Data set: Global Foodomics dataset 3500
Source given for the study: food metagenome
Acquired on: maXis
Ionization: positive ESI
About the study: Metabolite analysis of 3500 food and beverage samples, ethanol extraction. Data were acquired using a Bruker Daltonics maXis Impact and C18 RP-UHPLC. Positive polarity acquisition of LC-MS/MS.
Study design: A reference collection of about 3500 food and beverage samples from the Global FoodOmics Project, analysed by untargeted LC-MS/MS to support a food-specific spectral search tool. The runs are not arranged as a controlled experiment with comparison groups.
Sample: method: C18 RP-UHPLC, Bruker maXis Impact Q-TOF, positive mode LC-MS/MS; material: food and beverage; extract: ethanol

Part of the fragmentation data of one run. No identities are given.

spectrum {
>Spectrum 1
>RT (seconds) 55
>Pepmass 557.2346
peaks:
(132.0807 | 1)
(144.0810 | 2)
(146.0603 | 9)
(159.0919 | 3)
(188.0712 | 100)
(189.0742 | 12)
(205.0977 | 28)
(206.1007 | 3)
(337.1040 | 1)
}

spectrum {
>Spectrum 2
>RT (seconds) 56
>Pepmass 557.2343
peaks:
(132.0818 | 1)
(144.0816 | 2)
(146.0605 | 9)
(147.0627 | 1)
(159.0920 | 3)
(188.0711 | 100)
(189.0740 | 13)
(190.0770 | 1)
(205.0979 | 26)
(206.1004 | 3)
}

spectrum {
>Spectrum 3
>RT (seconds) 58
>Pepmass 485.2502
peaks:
(118.0658 | 1)
(127.0383 | 1)
(132.0807 | 1)
(144.0808 | 3)
(146.0600 | 14)
(147.0664 | 2)
(159.0916 | 4)
(188.0711 | 100)
(189.0742 | 14)
(205.0981 | 25)
(206.1005 | 4)
(240.1743 | 1)
(261.1717 | 1)
(276.1949 | 2)
(286.1793 | 3)
(304.1906 | 25)
(305.1943 | 4)
(320.1618 | 1)
(322.2018 | 13)
(323.2079 | 3)
(482.2380 | 2)
(483.2424 | 1)
(485.2564 | 5)
}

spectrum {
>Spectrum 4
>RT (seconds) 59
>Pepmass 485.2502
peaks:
(127.0388 | 2)
(139.0374 | 5)
(144.0817 | 4)
(145.0385 | 2)
(146.0609 | 16)
(147.0628 | 2)
(150.0920 | 1)
(159.0916 | 4)
(163.0397 | 2)
(177.0524 | 1)
(188.0711 | 100)
(189.0750 | 13)
(205.0981 | 23)
(206.1019 | 3)
(234.1469 | 1)
(258.1864 | 2)
(276.1992 | 2)
(304.1903 | 23)
(305.1979 | 4)
(306.1995 | 1)
(320.1839 | 2)
(322.2019 | 13)
(323.2083 | 2)
(351.0789 | 1)
(482.2429 | 2)
(485.2519 | 4)
}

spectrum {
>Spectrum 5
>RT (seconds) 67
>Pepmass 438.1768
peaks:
(108.0444 | 5)
(109.0497 | 2)
(121.0663 | 6)
(123.0468 | 2)
(124.0875 | 9)
(127.0387 | 3)
(133.0587 | 2)
(136.0717 | 2)
(138.0891 | 3)
(139.0391 | 100)
(140.0423 | 8)
(144.1059 | 2)
(145.0478 | 2)
(156.0123 | 5)
(186.0351 | 4)
(204.0448 | 12)
(237.0312 | 2)
(254.1012 | 10)
(257.0355 | 2)
(318.0671 | 5)
(321.1014 | 3)
}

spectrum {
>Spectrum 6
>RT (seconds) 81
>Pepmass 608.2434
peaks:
(97.0654 | 2)
(115.0758 | 13)
(133.0863 | 11)
(145.0492 | 1)
(155.0680 | 2)
(203.0529 | 2)
(295.1392 | 2)
(312.1657 | 4)
(317.1212 | 100)
(318.1243 | 9)
(351.0963 | 5)
(465.1643 | 1)
}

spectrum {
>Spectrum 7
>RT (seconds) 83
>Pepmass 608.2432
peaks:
(97.0653 | 2)
(115.0758 | 11)
(133.0862 | 10)
(145.0503 | 1)
(155.0686 | 2)
(203.0526 | 2)
(295.1398 | 2)
(312.1655 | 4)
(317.1213 | 100)
(318.1250 | 9)
(351.0973 | 5)
(465.1659 | 1)
}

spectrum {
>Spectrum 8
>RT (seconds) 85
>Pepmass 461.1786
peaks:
(85.0284 | 6)
(98.9757 | 6)
(127.0418 | 13)
(145.0481 | 10)
(150.0900 | 5)
(158.9964 | 19)
(159.0887 | 9)
(163.0404 | 6)
(166.0828 | 8)
(177.0088 | 23)
(185.0584 | 5)
(195.0261 | 7)
(200.0403 | 6)
(213.0441 | 12)
(231.0551 | 18)
(232.0596 | 8)
(237.0276 | 8)
(245.0901 | 6)
(249.0647 | 26)
(261.0636 | 6)
(273.0662 | 29)
(317.1217 | 6)
(333.0880 | 19)
(351.0959 | 100)
(352.1036 | 18)
(353.1008 | 5)
(355.0868 | 6)
}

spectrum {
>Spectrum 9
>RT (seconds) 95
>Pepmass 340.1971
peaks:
(91.0550 | 4)
(105.0341 | 5)
(115.0755 | 5)
(119.0504 | 16)
(133.0664 | 5)
(147.0446 | 100)
(148.0512 | 6)
(159.1029 | 5)
(177.1116 | 5)
(179.0716 | 17)
(319.0962 | 5)
}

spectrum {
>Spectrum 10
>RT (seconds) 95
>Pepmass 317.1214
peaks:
(95.0488 | 1)
(98.9766 | 1)
(101.0235 | 1)
(105.0345 | 16)
(106.0394 | 1)
(119.0210 | 1)
(123.0436 | 1)
(128.0222 | 1)
(137.0305 | 2)
(149.0593 | 6)
(155.0660 | 1)
(162.0369 | 1)
(171.0395 | 2)
(176.0509 | 1)
(177.0069 | 1)
(185.0406 | 1)
(289.0914 | 1)
(317.1212 | 100)
}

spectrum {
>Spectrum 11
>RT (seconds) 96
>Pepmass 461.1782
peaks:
(115.0739 | 6)
(128.0247 | 8)
(135.0805 | 6)
(137.0283 | 12)
(159.0805 | 7)
(159.1154 | 5)
(162.0373 | 33)
(167.0495 | 7)
(171.0422 | 34)
(175.0788 | 7)
(176.0525 | 100)
(185.0573 | 50)
(187.1117 | 12)
(203.1056 | 9)
(217.1195 | 5)
(227.0705 | 7)
(229.1239 | 7)
(231.0554 | 7)
(233.0866 | 87)
(247.1324 | 26)
(248.0736 | 22)
(249.0635 | 5)
(254.0898 | 22)
(265.1432 | 54)
(266.1488 | 10)
(314.1124 | 79)
(315.1159 | 8)
(351.0987 | 10)
}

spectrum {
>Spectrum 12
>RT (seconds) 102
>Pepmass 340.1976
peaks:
(85.0288 | 4)
(98.9765 | 6)
(103.0557 | 3)
(119.0504 | 22)
(128.9842 | 4)
(131.0483 | 11)
(133.0645 | 6)
(147.0443 | 100)
(148.0462 | 12)
(158.9927 | 4)
(161.0626 | 10)
(163.0748 | 7)
(179.0328 | 3)
(179.0725 | 16)
(219.0183 | 11)
(231.0543 | 3)
(237.0266 | 16)
(319.0991 | 5)
}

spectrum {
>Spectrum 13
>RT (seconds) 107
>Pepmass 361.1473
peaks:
(98.9763 | 3)
(103.0538 | 17)
(105.0326 | 5)
(131.0495 | 100)
(132.0526 | 11)
(133.0569 | 2)
(146.9978 | 4)
(147.0442 | 4)
(163.0773 | 15)
(164.0804 | 6)
(219.0210 | 4)
(237.0274 | 11)
(255.0396 | 4)
(258.0396 | 3)
(273.0938 | 5)
(359.1299 | 3)
(361.1477 | 52)
}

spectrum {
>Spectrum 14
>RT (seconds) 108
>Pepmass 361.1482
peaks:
(85.0306 | 2)
(97.0302 | 2)
(98.9758 | 3)
(103.0552 | 15)
(105.0339 | 5)
(110.9781 | 3)
(116.9875 | 2)
(119.0470 | 2)
(127.0388 | 2)
(131.0502 | 100)
(132.0526 | 13)
(137.0606 | 3)
(147.0451 | 2)
(163.0742 | 16)
(164.0835 | 3)
(165.0556 | 2)
(175.0406 | 4)
(186.1091 | 2)
(201.0079 | 2)
(219.0184 | 5)
(222.0181 | 2)
(237.0294 | 5)
(240.0313 | 2)
(255.0442 | 2)
(273.0918 | 3)
(359.1318 | 3)
(361.1482 | 43)
}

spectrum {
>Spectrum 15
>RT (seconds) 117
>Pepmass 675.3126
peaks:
(130.0652 | 2)
(154.0672 | 1)
(158.0973 | 34)
(159.1003 | 4)
(177.0514 | 2)
(187.1226 | 1)
(188.0706 | 8)
(189.0767 | 2)
(214.0867 | 24)
(215.0890 | 3)
(231.1134 | 100)
(232.1164 | 13)
(233.1191 | 2)
(265.1565 | 2)
(317.1209 | 1)
(361.1462 | 4)
(467.1825 | 1)
(483.1545 | 2)
}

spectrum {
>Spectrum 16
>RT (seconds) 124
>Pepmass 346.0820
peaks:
(91.0564 | 4)
(116.9790 | 4)
(119.0509 | 9)
(137.0626 | 3)
(143.0011 | 3)
(147.0448 | 100)
(148.0480 | 13)
(165.0558 | 28)
(165.0891 | 3)
(166.0592 | 4)
(179.0282 | 3)
(219.0191 | 8)
(237.0307 | 7)
(255.0306 | 3)
(257.0306 | 8)
}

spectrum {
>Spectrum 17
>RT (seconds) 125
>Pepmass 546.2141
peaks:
(115.0835 | 2)
(130.0539 | 2)
(131.0427 | 2)
(147.0438 | 6)
(158.0961 | 2)
(161.0950 | 2)
(162.0226 | 3)
(165.0556 | 100)
(166.0558 | 6)
(167.0609 | 2)
(177.0550 | 13)
(178.0597 | 3)
(179.0494 | 8)
(203.1067 | 3)
(221.1174 | 23)
(222.1229 | 5)
(233.0609 | 4)
(265.1530 | 7)
(308.0897 | 13)
}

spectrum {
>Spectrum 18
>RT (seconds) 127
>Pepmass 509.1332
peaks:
(127.0385 | 14)
(137.0567 | 16)
(147.0444 | 28)
(237.0272 | 13)
(247.1598 | 11)
(274.1773 | 13)
(332.2237 | 26)
(333.2243 | 12)
(348.2176 | 9)
(350.2325 | 100)
(351.2368 | 11)
(383.0641 | 30)
(494.2752 | 9)
}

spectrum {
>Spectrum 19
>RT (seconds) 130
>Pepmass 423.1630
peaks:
(145.0285 | 14)
(147.0462 | 3)
(167.1146 | 3)
(177.0542 | 100)
(178.0616 | 4)
(180.9904 | 3)
(197.1272 | 4)
(248.1313 | 4)
(343.1655 | 18)
(355.1669 | 3)
(373.1789 | 4)
(423.1646 | 46)
}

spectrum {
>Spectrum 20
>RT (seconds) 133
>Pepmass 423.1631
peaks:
(121.0649 | 3)
(127.0398 | 2)
(137.0597 | 3)
(145.0281 | 23)
(147.0450 | 4)
(149.0612 | 4)
(167.1196 | 2)
(177.0553 | 100)
(198.1136 | 2)
(216.1237 | 3)
(248.1317 | 5)
(343.1672 | 13)
(423.1623 | 54)
}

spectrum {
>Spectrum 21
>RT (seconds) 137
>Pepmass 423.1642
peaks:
(137.0645 | 3)
(145.0307 | 15)
(149.0603 | 4)
(167.1181 | 4)
(177.0550 | 100)
(178.0566 | 3)
(179.0203 | 3)
(205.0902 | 3)
(263.0889 | 3)
(343.1651 | 16)
(423.1641 | 16)
}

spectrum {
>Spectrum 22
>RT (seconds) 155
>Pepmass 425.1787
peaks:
(133.0665 | 4)
(149.0616 | 6)
(177.0555 | 19)
(178.0548 | 6)
(201.0070 | 4)
(237.0276 | 5)
(307.0699 | 5)
(425.1796 | 100)
}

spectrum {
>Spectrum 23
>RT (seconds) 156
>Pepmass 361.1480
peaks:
(105.0328 | 12)
(151.0385 | 11)
(163.0748 | 5)
(273.0972 | 9)
(361.1471 | 100)
}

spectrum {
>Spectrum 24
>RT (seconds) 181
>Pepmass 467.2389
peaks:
(58.0684 | 3)
(112.0756 | 3)
(127.0370 | 3)
(130.0865 | 16)
(131.0885 | 3)
(137.0239 | 21)
(145.0501 | 4)
(160.0764 | 100)
(161.0797 | 14)
(177.0552 | 5)
(190.1076 | 5)
(202.0860 | 19)
(203.0896 | 2)
(204.1004 | 3)
(205.1342 | 10)
(268.0977 | 3)
(288.2046 | 3)
(304.1149 | 2)
(306.2073 | 43)
(307.2093 | 8)
(308.2238 | 19)
(322.1268 | 8)
(323.1354 | 3)
(334.1482 | 3)
(386.1661 | 2)
(404.1745 | 4)
(422.1791 | 3)
(467.2399 | 64)
}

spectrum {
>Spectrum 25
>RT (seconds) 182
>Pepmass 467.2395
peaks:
(99.0464 | 3)
(112.0756 | 5)
(127.0386 | 4)
(130.0863 | 13)
(131.0898 | 3)
(137.0240 | 34)
(138.0287 | 3)
(139.0388 | 3)
(145.0502 | 3)
(160.0762 | 100)
(161.0790 | 11)
(174.0950 | 2)
(177.0538 | 9)
(179.0364 | 3)
(184.0787 | 3)
(202.0882 | 11)
(205.1341 | 5)
(287.0540 | 4)
(305.0658 | 9)
(305.1353 | 4)
(306.2076 | 58)
(307.2112 | 10)
(308.2221 | 15)
(322.1271 | 6)
(323.1328 | 2)
(334.1556 | 3)
(404.1740 | 3)
(467.2397 | 50)
}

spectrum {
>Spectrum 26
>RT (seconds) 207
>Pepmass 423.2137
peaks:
(85.0285 | 4)
(110.0715 | 6)
(116.0210 | 3)
(127.0394 | 10)
(129.1021 | 8)
(130.0887 | 8)
(145.0503 | 6)
(145.0682 | 8)
(146.0596 | 5)
(147.0452 | 7)
(148.0760 | 25)
(149.0841 | 4)
(160.0762 | 100)
(161.0813 | 9)
(162.0213 | 6)
(191.1209 | 6)
(215.0926 | 8)
(234.1267 | 3)
(251.1484 | 4)
(259.0609 | 4)
(266.1608 | 8)
(286.1405 | 4)
(302.1206 | 4)
(334.1487 | 4)
(379.2436 | 4)
(392.1689 | 14)
(393.1701 | 4)
(423.2158 | 11)
}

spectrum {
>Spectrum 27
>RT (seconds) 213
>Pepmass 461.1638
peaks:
(127.0388 | 1)
(287.0577 | 1)
(299.1095 | 1)
(300.0626 | 1)
(301.0719 | 1)
(313.0701 | 1)
(317.1216 | 10)
(318.1253 | 1)
(329.0829 | 1)
(347.0974 | 1)
(359.1316 | 4)
(360.1364 | 1)
(399.1634 | 29)
(400.1671 | 6)
(401.1430 | 17)
(402.1477 | 2)
(443.1525 | 3)
(444.1557 | 1)
(458.2433 | 1)
(461.1635 | 100)
}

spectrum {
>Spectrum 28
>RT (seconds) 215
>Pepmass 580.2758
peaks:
(127.0396 | 2)
(145.0474 | 2)
(177.1290 | 3)
(219.1732 | 2)
(232.1328 | 2)
(235.1683 | 5)
(247.1588 | 5)
(273.0751 | 2)
(287.0541 | 2)
(313.0701 | 2)
(314.2123 | 5)
(315.2158 | 2)
(316.2286 | 5)
(329.0649 | 6)
(332.2225 | 43)
(333.2268 | 11)
(334.2367 | 4)
(413.0851 | 4)
(431.0983 | 4)
(449.1071 | 8)
(494.2756 | 9)
(495.2784 | 3)
(536.2854 | 100)
(537.2894 | 31)
(538.2972 | 11)
(539.3046 | 2)
(562.2626 | 2)
(580.2756 | 92)
}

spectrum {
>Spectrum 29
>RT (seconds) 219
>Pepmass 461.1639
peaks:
(147.0474 | 4)
(151.0390 | 12)
(153.0212 | 18)
(177.0560 | 25)
(179.0347 | 4)
(235.1687 | 3)
(284.0900 | 4)
(285.0752 | 14)
(287.0570 | 4)
(297.1690 | 4)
(299.1119 | 4)
(300.0650 | 4)
(301.0775 | 3)
(303.0866 | 43)
(317.1176 | 8)
(347.0955 | 3)
(359.1412 | 3)
(399.1635 | 27)
(400.1656 | 7)
(401.1423 | 11)
(402.1384 | 3)
(440.2331 | 3)
(443.1485 | 3)
(458.1380 | 3)
(458.2437 | 66)
(459.1862 | 12)
(459.2467 | 19)
(461.1632 | 100)
}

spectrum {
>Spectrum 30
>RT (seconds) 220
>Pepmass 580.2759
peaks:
(127.0393 | 2)
(145.0494 | 1)
(153.0571 | 1)
(177.0549 | 2)
(217.1617 | 1)
(232.1366 | 2)
(235.1700 | 2)
(247.1572 | 5)
(253.1796 | 1)
(273.0777 | 2)
(314.2131 | 3)
(316.2272 | 5)
(317.2297 | 1)
(332.2233 | 39)
(333.2256 | 7)
(334.2384 | 12)
(335.2444 | 3)
(359.1339 | 1)
(374.2335 | 1)
(494.2741 | 6)
(495.2800 | 2)
(496.2882 | 2)
(536.2863 | 100)
(537.2908 | 33)
(538.3004 | 30)
(539.3043 | 9)
(562.2683 | 2)
(580.2759 | 74)
}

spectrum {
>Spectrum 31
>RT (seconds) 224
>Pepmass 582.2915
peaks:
(127.0406 | 2)
(145.0506 | 1)
(153.0192 | 1)
(179.0498 | 1)
(198.1134 | 3)
(208.1339 | 1)
(216.1261 | 2)
(308.0922 | 2)
(314.2130 | 8)
(315.2179 | 2)
(316.2269 | 6)
(332.2196 | 4)
(333.2269 | 1)
(334.2384 | 32)
(335.2419 | 8)
(376.2501 | 2)
(402.1763 | 1)
(496.2910 | 6)
(497.2961 | 2)
(536.2848 | 4)
(537.2902 | 2)
(538.3015 | 100)
(539.3055 | 34)
(540.3063 | 7)
(562.2899 | 2)
(564.2767 | 1)
(580.2842 | 11)
(582.2917 | 73)
}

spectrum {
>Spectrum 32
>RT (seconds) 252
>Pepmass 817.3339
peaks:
(97.0651 | 4)
(105.0186 | 2)
(109.0289 | 1)
(115.0758 | 15)
(127.0393 | 6)
(143.1071 | 95)
(144.1105 | 9)
(145.0500 | 5)
(159.0296 | 1)
(161.1178 | 100)
(162.1213 | 10)
(189.0404 | 1)
(213.0400 | 3)
(231.0504 | 5)
(249.0610 | 2)
(273.0610 | 3)
(391.1604 | 1)
(409.1716 | 1)
}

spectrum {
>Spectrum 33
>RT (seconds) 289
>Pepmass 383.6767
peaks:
(105.0345 | 6)
(107.0498 | 10)
(130.0677 | 3)
(136.0755 | 4)
(222.0658 | 3)
(239.1059 | 4)
(259.1097 | 2)
(287.1273 | 2)
(298.1369 | 5)
(304.1329 | 6)
(309.1212 | 2)
(313.1352 | 6)
(318.1276 | 2)
(326.1606 | 4)
(340.1620 | 3)
(354.6731 | 5)
(359.6682 | 3)
(360.6736 | 8)
(361.1732 | 4)
(365.6680 | 2)
(368.6732 | 17)
(369.1730 | 5)
(369.6782 | 7)
(370.1807 | 2)
(374.6711 | 36)
(375.1738 | 18)
(375.6756 | 7)
(383.6772 | 100)
}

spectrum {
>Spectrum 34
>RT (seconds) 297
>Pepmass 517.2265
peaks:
(127.0391 | 2)
(145.0341 | 1)
(147.0458 | 1)
(159.1177 | 1)
(177.0542 | 3)
(233.1524 | 1)
(287.0680 | 1)
(329.0846 | 1)
(355.1721 | 2)
(373.1835 | 9)
(374.1871 | 2)
(415.1926 | 2)
(416.1963 | 1)
(441.2196 | 1)
(455.2247 | 25)
(456.2306 | 5)
(457.1566 | 1)
(457.2056 | 11)
(458.2105 | 3)
(499.2202 | 2)
(500.2159 | 1)
(517.2269 | 100)
}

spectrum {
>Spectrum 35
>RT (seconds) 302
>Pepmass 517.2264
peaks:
(97.1020 | 5)
(119.0888 | 4)
(127.0411 | 3)
(133.1004 | 3)
(145.0300 | 6)
(145.1035 | 3)
(177.0544 | 19)
(201.1651 | 64)
(202.1672 | 11)
(203.1767 | 3)
(243.0420 | 4)
(287.0397 | 11)
(289.0545 | 35)
(355.1703 | 6)
(374.1842 | 3)
(455.2264 | 14)
(457.2034 | 4)
(517.2249 | 100)
}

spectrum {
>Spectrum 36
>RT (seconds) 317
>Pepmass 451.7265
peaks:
(105.0324 | 4)
(231.0832 | 2)
(287.0608 | 3)
(296.1356 | 6)
(310.1554 | 3)
(315.6667 | 2)
(331.6555 | 2)
(345.6706 | 10)
(346.1717 | 4)
(346.6688 | 2)
(350.6604 | 3)
(352.6791 | 6)
(353.1746 | 4)
(353.6846 | 2)
(366.6891 | 2)
(381.1895 | 5)
(388.1974 | 3)
(389.1999 | 4)
(394.1950 | 2)
(402.2126 | 8)
(402.7171 | 3)
(407.2075 | 2)
(429.2291 | 2)
(437.7310 | 17)
(438.2301 | 11)
(438.7288 | 5)
(442.7174 | 3)
(451.7270 | 100)
}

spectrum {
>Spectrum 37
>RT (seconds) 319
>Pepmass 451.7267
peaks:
(123.1175 | 3)
(127.0385 | 3)
(149.1342 | 3)
(205.1973 | 5)
(231.0825 | 4)
(266.1375 | 3)
(287.0547 | 3)
(296.1338 | 5)
(310.1492 | 6)
(315.6706 | 4)
(340.6765 | 2)
(345.6691 | 10)
(346.1724 | 4)
(350.6638 | 4)
(352.6765 | 13)
(353.1772 | 4)
(353.6752 | 3)
(381.1879 | 5)
(381.6863 | 3)
(388.1977 | 9)
(388.7002 | 3)
(389.2006 | 3)
(402.2121 | 7)
(402.7136 | 4)
(437.7304 | 14)
(438.2303 | 14)
(438.7317 | 4)
(451.7274 | 100)
}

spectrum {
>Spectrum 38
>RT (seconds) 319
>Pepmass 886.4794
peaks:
(177.0546 | 1)
(451.7289 | 1)
(452.2254 | 1)
(621.3870 | 1)
(622.3780 | 1)
(865.4996 | 2)
(866.4960 | 2)
(867.5164 | 1)
(886.4816 | 100)
}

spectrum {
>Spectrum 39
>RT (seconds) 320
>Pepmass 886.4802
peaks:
(451.7270 | 1)
(452.2273 | 1)
(523.3276 | 1)
(621.3857 | 1)
(865.4961 | 2)
(866.5070 | 1)
(886.4805 | 100)
}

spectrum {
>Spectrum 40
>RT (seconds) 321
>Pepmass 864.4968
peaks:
(217.1358 | 8)
(240.1351 | 5)
(245.1292 | 16)
(266.1502 | 14)
(267.1557 | 5)
(337.1882 | 33)
(342.1805 | 4)
(422.2742 | 7)
(424.2599 | 6)
(450.2701 | 36)
(451.2749 | 8)
(510.2735 | 7)
(511.2703 | 4)
(521.3091 | 38)
(522.3116 | 11)
(523.3212 | 6)
(581.3079 | 17)
(582.3102 | 6)
(592.3835 | 6)
(620.3785 | 50)
(621.3838 | 20)
(694.3943 | 14)
(695.3939 | 10)
(737.4261 | 5)
(765.4328 | 21)
(766.4316 | 15)
(836.4982 | 7)
(864.4983 | 100)
}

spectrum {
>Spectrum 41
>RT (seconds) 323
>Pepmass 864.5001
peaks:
(177.0542 | 6)
(217.1358 | 8)
(245.1287 | 13)
(266.1516 | 19)
(337.1875 | 21)
(338.1911 | 6)
(342.1826 | 7)
(422.2776 | 5)
(424.2518 | 5)
(450.2722 | 38)
(451.2771 | 10)
(493.3100 | 7)
(510.2756 | 9)
(521.3092 | 30)
(522.3112 | 7)
(523.3208 | 5)
(581.3084 | 11)
(582.3101 | 9)
(592.3856 | 7)
(620.3795 | 47)
(621.3818 | 19)
(622.3821 | 6)
(694.3918 | 14)
(695.3990 | 9)
(765.4222 | 19)
(766.4366 | 11)
(836.5015 | 11)
(864.4960 | 100)
}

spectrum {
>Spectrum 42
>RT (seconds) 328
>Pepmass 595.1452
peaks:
(105.0349 | 2)
(117.0334 | 1)
(145.0280 | 23)
(146.0320 | 2)
(149.0589 | 2)
(177.0553 | 100)
(178.0590 | 11)
(179.0626 | 2)
(287.0944 | 2)
}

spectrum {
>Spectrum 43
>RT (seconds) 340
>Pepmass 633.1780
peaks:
(133.0861 | 6)
(177.0581 | 7)
(331.0994 | 13)
(337.1100 | 13)
(338.1113 | 6)
(433.1029 | 6)
(483.1053 | 5)
(633.1786 | 100)
}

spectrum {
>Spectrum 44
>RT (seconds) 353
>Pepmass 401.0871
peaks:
(105.0355 | 38)
(106.0400 | 4)
(327.0795 | 8)
(330.0780 | 4)
(358.0749 | 6)
(373.0926 | 100)
(374.0957 | 19)
(375.0959 | 4)
(388.0927 | 5)
(388.1202 | 7)
(399.3047 | 4)
}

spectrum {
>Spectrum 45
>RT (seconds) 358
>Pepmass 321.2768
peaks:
(105.0366 | 4)
(127.0725 | 7)
(139.0749 | 10)
(209.1515 | 100)
(210.1543 | 10)
(321.2755 | 18)
}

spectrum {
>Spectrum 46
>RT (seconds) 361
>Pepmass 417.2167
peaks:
(247.1084 | 3)
(256.1095 | 2)
(281.1449 | 3)
(290.1354 | 10)
(299.1452 | 3)
(301.1740 | 3)
(304.1320 | 4)
(312.1466 | 3)
(318.1674 | 3)
(338.1750 | 2)
(346.1970 | 4)
(346.6781 | 18)
(347.1795 | 7)
(347.6810 | 3)
(351.6753 | 3)
(352.1646 | 2)
(360.6805 | 4)
(374.7105 | 7)
(375.2117 | 4)
(388.7027 | 5)
(389.2085 | 2)
(394.7098 | 5)
(395.2084 | 3)
(403.2190 | 14)
(403.7220 | 5)
(404.2179 | 4)
(408.2122 | 5)
(417.2163 | 100)
}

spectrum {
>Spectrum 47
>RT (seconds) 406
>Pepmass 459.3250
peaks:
(235.1713 | 2)
(241.1573 | 100)
(242.1605 | 17)
(256.1605 | 2)
(259.1685 | 33)
(260.1717 | 8)
(265.1643 | 8)
(314.1928 | 11)
(314.6923 | 5)
(315.2019 | 2)
(321.7028 | 2)
(322.2024 | 5)
(347.2380 | 2)
(356.2386 | 28)
(356.7379 | 13)
(357.7417 | 2)
(365.2433 | 9)
(365.7366 | 2)
(443.2525 | 2)
}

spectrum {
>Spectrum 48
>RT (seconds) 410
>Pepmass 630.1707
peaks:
(153.0175 | 10)
(303.0872 | 100)
(304.0930 | 19)
(325.0706 | 11)
(331.1021 | 35)
(476.1175 | 14)
(483.1111 | 17)
}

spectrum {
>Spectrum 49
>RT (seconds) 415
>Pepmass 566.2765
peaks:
(159.0453 | 2)
(173.0642 | 2)
(175.0384 | 3)
(187.0396 | 8)
(189.0560 | 49)
(190.0589 | 7)
(191.0630 | 1)
(201.0541 | 8)
(201.0929 | 1)
(215.0706 | 1)
(243.1029 | 100)
(244.1053 | 21)
(245.1065 | 1)
(261.1129 | 30)
(262.1151 | 7)
(279.1215 | 2)
(303.0877 | 1)
(345.1536 | 1)
}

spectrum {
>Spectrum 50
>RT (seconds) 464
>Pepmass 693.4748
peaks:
(184.0744 | 45)
(337.1122 | 8)
(693.4771 | 100)
}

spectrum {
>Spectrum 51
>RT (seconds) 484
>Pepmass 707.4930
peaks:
(184.0765 | 3)
(247.2052 | 1)
(291.2285 | 2)
(365.1078 | 7)
(707.4921 | 100)
}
